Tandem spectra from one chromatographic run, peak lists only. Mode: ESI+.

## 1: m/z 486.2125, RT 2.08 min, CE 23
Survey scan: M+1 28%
#ProductMz	norm. int.
254.823	100.0
471.996	87.2
175.888	78.0
209.088	77.9
150.993	76.9
183.164	75.6
451.959	70.3

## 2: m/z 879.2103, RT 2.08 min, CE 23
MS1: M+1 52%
#ProductMz	norm. int.
879.208	100.0
451.100	11.4
393.650	7.6
656.055	6.7
96.926	6.6
372.712	6.2
297.187	6.1

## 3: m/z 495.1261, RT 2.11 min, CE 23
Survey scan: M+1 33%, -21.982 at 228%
#ProductMz	norm. int.
495.126	100.0
202.066	0.7

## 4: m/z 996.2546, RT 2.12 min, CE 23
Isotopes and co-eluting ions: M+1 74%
#ProductMz	norm. int.
193.050	100.0
385.092	82.4
769.175	64.9
961.217	64.4
577.135	59.9
237.075	55.4
621.157	39.4
429.118	35.4
599.116	33.3
813.204	30.2
600.120	19.3
202.089	14.7
149.023	12.4
917.196	10.6
315.022	9.4
417.176	9.3
725.148	9.3
378.408	9.0
139.874	9.0
312.930	8.9
212.807	7.7

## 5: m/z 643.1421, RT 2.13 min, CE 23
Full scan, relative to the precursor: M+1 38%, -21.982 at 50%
#ProductMz	norm. int.
643.142	100.0

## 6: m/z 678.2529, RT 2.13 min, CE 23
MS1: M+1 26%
#ProductMz	norm. int.
102.128	100.0
264.891	91.7
147.098	91.7
303.065	87.2
212.116	83.6
233.128	82.0
176.951	81.7
256.040	79.2
362.073	75.8
402.780	75.0

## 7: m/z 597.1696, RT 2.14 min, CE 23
#ProductMz	norm. int.
580.143	100.0
579.140	6.8

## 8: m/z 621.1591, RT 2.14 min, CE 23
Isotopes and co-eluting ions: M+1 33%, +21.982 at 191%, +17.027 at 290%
#ProductMz	norm. int.
621.159	100.0
577.133	12.3
193.049	9.3
149.023	2.6
237.076	2.3

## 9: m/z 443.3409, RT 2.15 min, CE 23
#ProductMz	norm. int.
202.066	100.0
167.920	62.2
88.931	61.0
197.974	49.1
89.952	47.8
88.080	46.2

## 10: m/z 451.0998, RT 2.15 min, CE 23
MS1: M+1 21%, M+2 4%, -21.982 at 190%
#ProductMz	norm. int.
451.100	100.0

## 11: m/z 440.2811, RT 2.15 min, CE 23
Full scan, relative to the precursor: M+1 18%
#ProductMz	norm. int.
311.130	100.0
440.281	12.3

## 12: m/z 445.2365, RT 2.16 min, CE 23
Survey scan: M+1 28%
#ProductMz	norm. int.
445.237	100.0
203.085	1.4

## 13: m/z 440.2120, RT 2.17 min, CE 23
#ProductMz	norm. int.
440.212	100.0
311.130	53.5

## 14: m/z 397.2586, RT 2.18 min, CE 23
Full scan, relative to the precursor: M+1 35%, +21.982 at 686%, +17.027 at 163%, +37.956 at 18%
#ProductMz	norm. int.
397.254	100.0
382.904	82.7
99.126	70.1
225.283	68.5
121.979	64.7
144.921	61.0
328.712	57.9

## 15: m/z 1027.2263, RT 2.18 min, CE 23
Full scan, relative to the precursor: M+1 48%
#ProductMz	norm. int.
599.116	100.0
451.101	15.0
600.119	13.6
643.145	11.6
396.025	5.8
553.357	5.5
112.051	5.0
109.896	4.8

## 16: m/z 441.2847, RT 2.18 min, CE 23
#ProductMz	norm. int.
312.133	100.0
311.130	62.2
441.287	19.0
426.949	11.4
163.936	5.3
124.049	4.9
400.198	4.7
160.162	4.7
71.050	4.5
201.828	4.5
221.754	4.5
237.055	4.2
63.927	4.1

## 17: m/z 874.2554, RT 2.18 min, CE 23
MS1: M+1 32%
#ProductMz	norm. int.
857.228	100.0
858.232	5.5
193.050	5.5
599.117	4.9
237.076	4.8
813.203	4.3

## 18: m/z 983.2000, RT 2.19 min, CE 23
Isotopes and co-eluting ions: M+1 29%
#ProductMz	norm. int.
599.116	100.0
600.120	23.1
349.125	16.6
549.314	12.7
417.794	12.7
426.524	12.7
323.867	12.0
232.285	11.4
786.286	11.0
360.995	10.7
311.235	10.5
194.242	10.2
206.847	10.1

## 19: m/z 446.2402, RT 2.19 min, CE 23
#ProductMz	norm. int.
446.240	100.0
123.998	8.3
387.992	6.6
117.004	6.2

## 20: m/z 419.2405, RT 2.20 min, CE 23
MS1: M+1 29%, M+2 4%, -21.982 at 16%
#ProductMz	norm. int.
419.240	100.0

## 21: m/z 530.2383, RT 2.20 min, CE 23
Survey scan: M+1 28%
#ProductMz	norm. int.
202.089	100.0
498.933	94.8
333.180	65.5
68.099	49.6
82.039	49.4
96.856	48.3
108.911	46.5

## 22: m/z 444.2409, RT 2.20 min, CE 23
#ProductMz	norm. int.
444.240	100.0
136.160	1.2
128.119	1.1

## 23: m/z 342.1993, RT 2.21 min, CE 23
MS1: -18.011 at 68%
#ProductMz	norm. int.
342.198	100.0
194.053	74.5
223.073	56.3
128.926	56.1
70.900	53.9
98.060	53.2

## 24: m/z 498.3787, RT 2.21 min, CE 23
#ProductMz	norm. int.
246.799	100.0
146.110	87.8
59.946	87.6
75.046	81.8
340.771	79.2

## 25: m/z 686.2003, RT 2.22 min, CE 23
#ProductMz	norm. int.
431.085	100.0
430.088	91.0
432.087	85.7
356.069	67.5
358.067	52.9
357.067	41.8
362.023	40.8
239.095	36.1
617.810	34.5
144.976	31.0
375.186	30.9
156.852	30.2
360.028	30.0
295.093	29.9
78.090	29.5
302.670	28.8

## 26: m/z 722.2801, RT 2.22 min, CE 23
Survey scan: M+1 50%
#ProductMz	norm. int.
102.128	100.0
202.089	79.5
599.119	71.9
127.962	49.1
693.502	49.0
79.953	46.6

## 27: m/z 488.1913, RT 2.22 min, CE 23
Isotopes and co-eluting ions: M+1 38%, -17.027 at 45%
#ProductMz	norm. int.
134.869	100.0
410.015	88.8
99.083	88.2
69.081	85.2
139.162	84.2
88.008	83.4
299.826	80.1

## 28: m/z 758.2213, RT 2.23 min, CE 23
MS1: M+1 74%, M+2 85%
#ProductMz	norm. int.
299.062	100.0
429.089	76.4
503.108	76.4
355.070	45.8
359.028	44.5
415.037	40.1
281.051	36.6
221.084	25.9
239.095	24.4
149.045	16.8
341.018	16.3
167.055	10.9
225.043	10.6
202.089	8.6
758.223	7.7
434.996	6.4
687.335	6.2
418.463	5.9
295.104	5.8
523.560	5.4
442.277	5.3
189.072	5.2

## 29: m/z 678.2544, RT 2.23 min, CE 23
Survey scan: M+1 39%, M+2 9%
#ProductMz	norm. int.
202.089	100.0
356.134	86.4
628.724	80.7
146.154	77.8
77.065	77.7
422.886	68.1
96.855	67.7
467.073	64.1

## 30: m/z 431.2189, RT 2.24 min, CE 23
#ProductMz	norm. int.
431.219	100.0
387.097	34.0
386.094	4.5
361.082	3.8
193.049	2.5

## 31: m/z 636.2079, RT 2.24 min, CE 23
#ProductMz	norm. int.
170.213	100.0
425.742	93.1
499.241	90.6
553.124	87.5

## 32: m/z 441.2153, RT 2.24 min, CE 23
#ProductMz	norm. int.
441.217	100.0
312.133	23.0
311.130	13.4
426.951	1.3
228.184	1.1
233.935	1.1
272.881	1.1
351.660	1.0
126.856	1.0

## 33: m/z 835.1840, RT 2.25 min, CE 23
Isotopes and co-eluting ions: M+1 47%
#ProductMz	norm. int.
599.115	100.0
835.182	80.5
258.818	25.4
600.119	21.4
355.070	18.6
258.835	18.3
357.068	14.6
200.860	11.7
451.104	10.8
198.862	10.7
438.408	10.2
319.380	10.1
356.068	9.7
262.930	9.0

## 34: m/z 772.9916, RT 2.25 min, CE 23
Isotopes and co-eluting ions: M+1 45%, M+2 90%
#ProductMz	norm. int.
599.116	100.0
80.948	48.5
643.145	15.6
601.122	13.1
196.865	10.0
772.985	9.3
243.071	9.1
119.991	9.0
221.084	9.0
100.986	8.6
519.686	7.8
218.943	7.8
121.983	7.4
375.387	6.9

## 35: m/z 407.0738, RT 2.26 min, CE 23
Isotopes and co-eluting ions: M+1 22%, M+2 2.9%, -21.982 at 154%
#ProductMz	norm. int.
407.074	100.0

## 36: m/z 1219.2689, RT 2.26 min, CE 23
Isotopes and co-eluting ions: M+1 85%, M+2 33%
#ProductMz	norm. int.
643.142	100.0
599.116	94.4
600.120	24.7
601.120	6.0
644.144	5.7

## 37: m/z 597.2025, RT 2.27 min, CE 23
#ProductMz	norm. int.
597.203	100.0
580.142	53.6
579.139	2.5

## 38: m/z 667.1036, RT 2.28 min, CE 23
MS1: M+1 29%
#ProductMz	norm. int.
599.116	100.0
90.977	19.9
454.001	5.8
579.141	5.4
203.173	4.7
258.839	4.3
157.177	4.3
301.827	4.1
467.400	4.0

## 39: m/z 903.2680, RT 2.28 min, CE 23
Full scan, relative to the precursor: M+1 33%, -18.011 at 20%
#ProductMz	norm. int.
599.116	100.0
268.866	43.0
326.823	36.2
327.141	34.7
102.128	19.5
528.868	18.8
407.346	18.6
584.856	16.8
115.105	15.6
669.495	15.2
669.565	15.2
308.158	15.2
301.872	14.7
269.894	14.6
101.125	14.5
176.789	14.4
525.856	13.5

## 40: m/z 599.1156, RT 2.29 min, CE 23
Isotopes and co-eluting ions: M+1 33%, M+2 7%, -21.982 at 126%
#ProductMz	norm. int.
599.115	100.0

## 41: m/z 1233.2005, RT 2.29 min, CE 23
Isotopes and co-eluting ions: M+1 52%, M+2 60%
#ProductMz	norm. int.
599.116	100.0
657.073	12.6
600.120	11.9
429.117	7.0
621.161	6.4
237.076	5.8
385.091	4.5
193.050	4.2

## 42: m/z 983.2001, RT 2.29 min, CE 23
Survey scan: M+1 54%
#ProductMz	norm. int.
599.116	100.0
600.119	61.4
601.123	31.9
687.633	15.5
373.200	14.9
253.242	14.8
832.550	14.7
311.224	13.6

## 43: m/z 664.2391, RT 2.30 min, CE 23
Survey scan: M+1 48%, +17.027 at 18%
#ProductMz	norm. int.
577.133	100.0
621.160	79.7
193.049	64.4
237.076	37.5
249.233	26.9
190.021	26.1
119.994	22.6
602.711	21.8
130.090	20.6
110.858	20.2

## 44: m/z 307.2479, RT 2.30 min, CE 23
#ProductMz	norm. int.
202.066	100.0
299.308	77.6
293.000	71.0
58.938	63.0

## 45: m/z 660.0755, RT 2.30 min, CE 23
#ProductMz	norm. int.
82.945	100.0
633.091	34.8
193.049	14.5
237.076	12.9
294.707	11.0
560.697	10.8
401.729	10.2
338.184	10.2
160.030	10.0

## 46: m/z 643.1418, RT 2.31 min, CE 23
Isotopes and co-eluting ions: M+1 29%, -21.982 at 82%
#ProductMz	norm. int.
643.141	100.0

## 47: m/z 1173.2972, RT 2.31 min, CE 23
#ProductMz	norm. int.
599.115	100.0
600.119	34.1
842.852	6.4
423.923	5.9
138.107	5.6
219.875	4.8
397.125	4.8

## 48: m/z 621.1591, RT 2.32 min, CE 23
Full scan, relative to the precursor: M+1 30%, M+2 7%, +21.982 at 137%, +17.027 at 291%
#ProductMz	norm. int.
621.159	100.0
577.133	13.4
193.049	8.2
149.023	2.3
237.076	2.0

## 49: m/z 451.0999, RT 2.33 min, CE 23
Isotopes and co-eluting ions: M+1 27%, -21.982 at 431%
#ProductMz	norm. int.
451.100	100.0
451.229	1.2

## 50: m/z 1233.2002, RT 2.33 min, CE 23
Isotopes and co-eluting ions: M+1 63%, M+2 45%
#ProductMz	norm. int.
599.115	100.0
600.119	51.3
661.086	11.7
601.121	8.5
659.075	6.0
465.106	4.9
1150.832	4.8
635.766	4.4
230.803	4.1
500.040	4.1

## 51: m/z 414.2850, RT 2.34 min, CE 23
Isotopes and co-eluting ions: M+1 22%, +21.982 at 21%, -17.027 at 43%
#ProductMz	norm. int.
256.035	100.0
285.133	99.5
147.154	93.9
131.903	85.8
218.884	77.6
120.952	74.9

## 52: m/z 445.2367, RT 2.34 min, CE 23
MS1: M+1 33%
#ProductMz	norm. int.
445.237	100.0
359.028	1.1

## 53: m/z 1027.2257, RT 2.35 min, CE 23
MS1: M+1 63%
#ProductMz	norm. int.
599.115	100.0
451.099	75.9
600.120	20.8
643.141	10.8
820.911	9.5
961.074	8.4
601.122	8.3
165.989	6.5
283.983	6.3
496.341	6.2
593.476	5.8

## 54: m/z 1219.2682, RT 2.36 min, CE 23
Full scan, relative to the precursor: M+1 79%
#ProductMz	norm. int.
599.116	100.0
644.145	62.4
600.119	49.0
643.141	44.5
645.151	39.9
599.059	10.9
599.172	10.9
601.121	9.4
1071.278	5.8
238.725	5.5
374.818	5.3

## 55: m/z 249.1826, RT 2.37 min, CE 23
#ProductMz	norm. int.
249.183	100.0
231.174	1.5
153.833	1.1
222.793	1.1
109.935	0.9

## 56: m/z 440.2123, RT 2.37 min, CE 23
#ProductMz	norm. int.
440.212	100.0
311.130	83.4

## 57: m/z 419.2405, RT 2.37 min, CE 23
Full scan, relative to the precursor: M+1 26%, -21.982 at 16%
#ProductMz	norm. int.
419.240	100.0

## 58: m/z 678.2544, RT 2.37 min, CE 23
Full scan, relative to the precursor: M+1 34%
#ProductMz	norm. int.
380.301	100.0
122.612	97.1
100.341	87.8
295.666	85.5
75.987	85.2
79.741	83.0
75.601	82.6
286.857	82.2
131.361	81.4

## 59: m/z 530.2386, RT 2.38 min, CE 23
#ProductMz	norm. int.
498.932	100.0
218.176	71.7
496.060	70.0
108.033	68.3
95.974	63.9
71.980	63.6

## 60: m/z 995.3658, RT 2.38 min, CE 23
#ProductMz	norm. int.
599.117	100.0
193.050	86.1
961.220	77.2
577.134	59.8
385.092	46.3
237.075	44.6
769.179	43.1
350.892	37.7
600.118	34.2
813.199	30.1
253.197	22.9

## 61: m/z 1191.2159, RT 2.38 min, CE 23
#ProductMz	norm. int.
599.116	100.0
600.120	29.1
601.125	7.7
679.801	6.6
269.847	6.3
352.150	5.4
986.145	5.3
329.218	5.2
142.814	5.0
701.574	5.0
261.919	4.8
301.840	4.7
258.235	4.6

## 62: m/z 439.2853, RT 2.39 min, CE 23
#ProductMz	norm. int.
310.133	100.0
311.130	24.3
439.285	11.5
424.951	11.5
202.066	5.9

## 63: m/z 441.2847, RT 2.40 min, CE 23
#ProductMz	norm. int.
312.133	100.0
311.130	67.3
441.286	22.6
152.851	5.5
117.020	5.2
189.045	4.9
251.847	4.9

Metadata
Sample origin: Homo sapiens
Instrument: Thermo Orbitrap Exploris 240
Treatment: mock infection
Time: 48 hours post infection
Material: cultured fibroblast cells
Strain: HFF-hTERT fibroblasts
Sample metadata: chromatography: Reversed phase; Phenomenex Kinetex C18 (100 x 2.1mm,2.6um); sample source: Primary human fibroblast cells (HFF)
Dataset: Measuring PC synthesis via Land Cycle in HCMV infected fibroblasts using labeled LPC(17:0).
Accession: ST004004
